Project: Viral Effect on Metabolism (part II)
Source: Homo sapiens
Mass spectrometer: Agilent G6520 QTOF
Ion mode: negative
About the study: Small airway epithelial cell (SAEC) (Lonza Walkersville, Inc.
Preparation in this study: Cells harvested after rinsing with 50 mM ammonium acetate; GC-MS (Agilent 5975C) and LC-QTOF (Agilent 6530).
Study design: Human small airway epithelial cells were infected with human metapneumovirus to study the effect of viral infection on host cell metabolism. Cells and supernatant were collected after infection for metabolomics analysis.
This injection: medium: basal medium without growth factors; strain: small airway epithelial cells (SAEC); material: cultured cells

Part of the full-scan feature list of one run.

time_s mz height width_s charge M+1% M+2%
591 557.126 2.2e4 80 - - -
592 187.042 6.0e3 44 - - -
593 933.125 6.9e3 71 1 34 49
594 815.210 2.4e4 79 - - -
594 873.169 1.1e4 76 1 34 86
596 817.208 1.3e4 78 - - -
596 374.989 6.9e3 69 1 15 65
598 377.049 6.4e3 65 - - -
598 1133.250 5.0e3 75 1 54 88
599 816.213 8.1e3 78 - - -
599 319.028 7.3e3 88 1 19 -
600 1075.291 7.9e3 80 1 47 67
601 317.031 1.9e4 85 - - -
601 357.022 5.6e3 6 - - -
603 349.104 4.7e3 21 1 21 -
604 837.191 4.6e3 18 - - -
605 577.111 9.3e3 18 1 24 -
605 357.029 5.4e3 11 1 16 49
606 661.096 4.3e3 18 1 26 59
614 1018.336 1.3e4 43 1 70 25
615 758.254 1.9e4 101 1 65 19
616 477.186 1.7e4 103 - - -
616 601.155 7.7e3 29 - - -
616 661.171 3.9e3 30 1 35 -
617 319.094 1.2e5 37 1 13 6
617 579.172 1.3e4 24 - - -
617 235.076 7.5e3 41 - - -
618 757.251 6.0e4 102 - - -
618 513.144 7.2e3 108 - - -
618 995.351 4.8e3 37 - - -
619 237.091 2.5e6 103 1 10 5
619 497.171 3.5e5 103 1 20 11
619 475.189 1.4e5 101 1 23 -
619 1017.333 3.1e4 42 - - -
619 401.096 2.5e4 36 1 17 9
619 863.217 1.0e4 27 1 35 -
619 685.138 4.4e3 28 1 32 -
620 341.076 3.2e4 37 - - -
620 779.233 1.9e4 27 - - -
620 1039.315 8.1e3 25 1 52 -
620 483.098 6.3e3 35 - - -
621 259.073 1.4e5 37 1 11 -
621 519.153 4.8e4 31 1 22 14
621 1123.298 5.1e3 25 1 47 34
621 478.187 4.1e3 70 - - -
623 541.136 1.6e4 31 - - -
623 388.115 1.4e4 36 - - -
623 603.136 9.8e3 31 - - -
623 780.235 6.2e3 27 1 68 -
623 136.007 5.2e3 46 - - -
624 885.197 6.9e3 30 - - -
624 342.079 4.9e3 36 - - -
624 411.057 4.2e3 33 1 24 -
625 257.054 1.3e4 49 - - -
625 261.062 8.8e3 137 - - -
626 450.163 6.6e3 39 - - -
626 337.051 4.5e3 37 1 22 -
627 423.077 9.7e3 36 - - -
627 907.180 4.1e3 29 - - -
628 625.117 1.3e4 31 1 25 14
629 381.067 6.8e3 32 - - -
631 449.161 2.5e4 39 - - -
631 647.099 8.6e3 31 1 24 15
631 507.062 4.7e3 34 - - -
632 299.065 2.2e4 36 1 13 8
633 365.037 2.2e4 33 1 12 -
634 405.029 1.1e4 19 1 13 8
634 410.097 4.0e3 36 - - -
635 447.039 6.0e3 36 - - -
636 471.001 7.9e3 18 - - -
637 510.992 4.2e3 19 1 18 -
638 305.023 4.7e3 61 - - -
639 328.983 5.8e3 50 - - -
640 141.017 9.3e4 136 1 5 -
640 129.039 8.7e3 49 1 17 -
640 223.020 4.5e3 100 - - -
641 286.972 4.4e3 45 - - -
643 128.035 1.2e5 49 - - -
643 246.981 1.1e4 56 - - -
643 181.007 7.0e3 86 - - -
644 150.017 9.8e3 25 - - -
646 340.106 1.2e4 21 - - -
648 400.866 4.8e3 34 - - -
649 313.185 4.6e3 17 1 21 -
649 334.895 4.4e3 35 - - -
650 188.939 2.1e4 47 - - -
650 227.101 1.6e4 45 - - -
650 167.080 7.5e3 40 1 11 -
650 291.058 5.5e3 15 - - -
650 251.062 5.1e3 32 1 13 -
651 145.098 8.2e4 54 1 8 -
651 185.091 7.9e3 38 1 10 -
651 228.932 7.0e3 41 - - -
651 270.942 4.6e3 48 - - -
651 263.068 4.6e3 33 - - -
652 122.968 6.7e3 47 - - -
653 233.046 5.8e3 65 - - -
653 267.093 5.3e3 35 1 15 -
653 204.969 5.1e3 61 - - -
655 357.027 5.8e3 29 - - -
655 289.073 4.0e3 109 1 18 -
658 294.903 9.3e3 39 - - -
658 116.964 5.3e3 103 - - -
659 198.965 5.1e3 63 - - -
659 291.055 4.0e3 26 - - -
661 176.983 1.4e4 131 - - -
666 146.046 4.4e3 33 - - -
677 249.037 4.2e3 9 - - -
679 310.877 4.0e3 57 - - -
685 59.015 2.6e4 168 - - -
690 357.170 5.2e3 66 - - -
696 262.954 4.2e3 71 - - -
702 177.040 6.1e3 148 - - -
712 156.991 1.1e4 70 1 7 -
719 135.030 7.6e3 18 - - -
746 195.051 5.9e3 18 - - -
747 249.032 6.0e3 83 - - -
748 511.323 4.2e3 64 - - -
752 489.281 4.8e3 88 1 38 -
753 172.958 1.5e4 127 - - -
753 154.947 8.7e3 131 - - -
754 247.044 1.2e4 131 1 12 -
755 487.282 6.9e3 75 1 47 -
760 249.025 5.7e3 25 - - -
763 220.887 1.0e4 28 - - -
763 333.059 6.3e3 12 - - -
763 285.046 4.2e3 146 - - -
768 204.913 1.1e4 29 - - -
768 253.020 4.6e3 108 - - -
770 459.310 4.6e3 107 - - -
771 122.968 5.2e3 28 - - -
772 434.296 5.9e3 78 - - -
773 461.282 4.1e3 73 - - -
774 138.941 9.0e3 29 - - -
775 433.295 1.9e4 79 - - -
775 176.045 1.3e4 159 - - -
776 416.268 6.4e3 123 - - -
776 390.253 4.8e3 72 - - -
781 169.986 9.1e3 8 - - -
782 154.012 1.3e4 8 1 9 -
784 132.030 6.2e4 10 1 6 -
786 301.064 1.0e4 8 1 13 -
786 339.022 4.2e3 9 1 13 -
787 317.041 7.0e3 6 - - -
789 184.001 3.8e4 14 1 7 9
790 146.046 6.6e5 12 1 6 1
790 128.035 6.8e4 12 1 7 1
790 315.080 6.5e4 9 1 12 -
790 331.054 4.8e4 11 1 12 12
790 353.035 2.5e4 11 1 15 -
790 337.061 1.4e4 11 1 14 -
790 375.017 1.1e4 12 1 15 -
790 369.009 1.0e4 11 1 14 20
790 390.991 8.3e3 12 1 15 18
790 359.044 5.5e3 11 1 18 -
791 168.028 4.9e4 14 1 7 -
791 831.135 1.3e4 10 1 33 11
791 223.994 6.9e3 17 - - -
791 869.091 6.6e3 11 1 32 15
791 853.117 4.2e3 10 1 35 -
792 540.052 6.3e4 13 1 19 5
792 662.100 4.8e4 12 1 29 7
792 847.109 1.0e4 9 1 35 18
792 102.056 7.4e3 11 1 7 -
794 562.033 8.0e3 15 1 18 -
794 578.007 7.7e3 15 1 23 14
795 208.020 4.1e3 17 - - -
798 160.061 6.4e3 10 - - -
802 407.279 1.2e4 66 1 29 -
804 982.995 1.9e4 5 1 19 -
804 1176.235 4.7e3 4 1 34 -
804 955.975 4.7e3 4 - - -
804 461.285 4.0e3 62 - - -
806 447.273 4.1e3 64 - - -
807 487.282 4.9e3 62 - - -
810 168.041 6.5e3 14 - - -
811 242.080 5.5e3 15 1 19 -
811 244.059 4.5e3 15 - - -
812 182.059 7.1e3 13 1 9 -
813 96.970 6.9e3 14 - - -
813 177.042 6.3e3 63 1 9 -
814 275.220 7.2e3 67 1 18 -
814 249.022 5.2e3 17 - - -
819 638.951 4.1e3 10 1 18 -
821 588.954 4.5e3 11 1 19 -
822 122.969 4.9e3 39 - - -
827 538.958 4.9e3 14 1 13 -
827 430.972 4.2e3 15 - - -
830 581.368 6.9e3 67 - - -
831 247.048 6.4e3 64 - - -
831 233.046 5.0e3 62 - - -
833 176.045 1.5e4 64 - - -
835 416.269 6.9e3 62 - - -
836 275.123 1.3e4 12 1 18 -
836 138.942 9.5e3 62 - - -
839 204.913 7.7e3 62 - - -
843 390.253 5.5e3 63 - - -
844 249.026 5.8e3 46 - - -
849 220.887 6.9e3 62 - - -
850 607.383 4.1e3 63 - - -
